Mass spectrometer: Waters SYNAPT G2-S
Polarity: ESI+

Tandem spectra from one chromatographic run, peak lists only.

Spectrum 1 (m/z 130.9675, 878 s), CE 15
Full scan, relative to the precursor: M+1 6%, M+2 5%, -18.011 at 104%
-----
115.250 320
116.049 360
117.361 579
119.304 999
-----

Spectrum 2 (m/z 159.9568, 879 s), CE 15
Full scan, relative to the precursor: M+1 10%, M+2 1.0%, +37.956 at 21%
-----
119.087 639
130.065 999
-----

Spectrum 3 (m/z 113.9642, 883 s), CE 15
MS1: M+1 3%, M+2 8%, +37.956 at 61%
-----
105.138 999
-----

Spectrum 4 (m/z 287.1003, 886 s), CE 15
-----
166.912 186
182.876 127
209.870 417
209.875 999
210.876 282
211.876 127
227.884 546
228.885 135
229.872 222
250.900 142
-----

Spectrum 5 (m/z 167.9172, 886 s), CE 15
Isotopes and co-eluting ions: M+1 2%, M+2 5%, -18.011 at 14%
-----
108.048 291
115.056 999
116.934 395
139.053 291
-----

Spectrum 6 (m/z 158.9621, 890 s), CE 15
-----
129.015 999
-----

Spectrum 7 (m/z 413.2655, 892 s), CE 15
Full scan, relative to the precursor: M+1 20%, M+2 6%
-----
204.834 492
247.808 522
249.838 549
264.292 461
267.844 553
294.829 492
311.837 999
325.777 538
334.329 538
338.804 522
-----

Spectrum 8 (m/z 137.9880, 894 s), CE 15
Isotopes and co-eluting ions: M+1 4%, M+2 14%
-----
133.614 999
-----

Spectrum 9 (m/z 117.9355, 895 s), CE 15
-----
104.583 999
-----

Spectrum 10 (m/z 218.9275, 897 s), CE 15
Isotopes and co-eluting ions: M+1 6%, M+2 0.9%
-----
119.091 637
132.901 293
134.142 396
135.083 310
136.931 999
150.916 792
163.906 276
187.097 431
190.931 448
200.162 344
-----

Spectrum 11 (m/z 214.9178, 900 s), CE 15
-----
104.068 431
116.932 411
132.902 405
132.909 771
135.907 450
136.932 764
144.868 446
155.923 999
168.920 470
180.989 627
-----
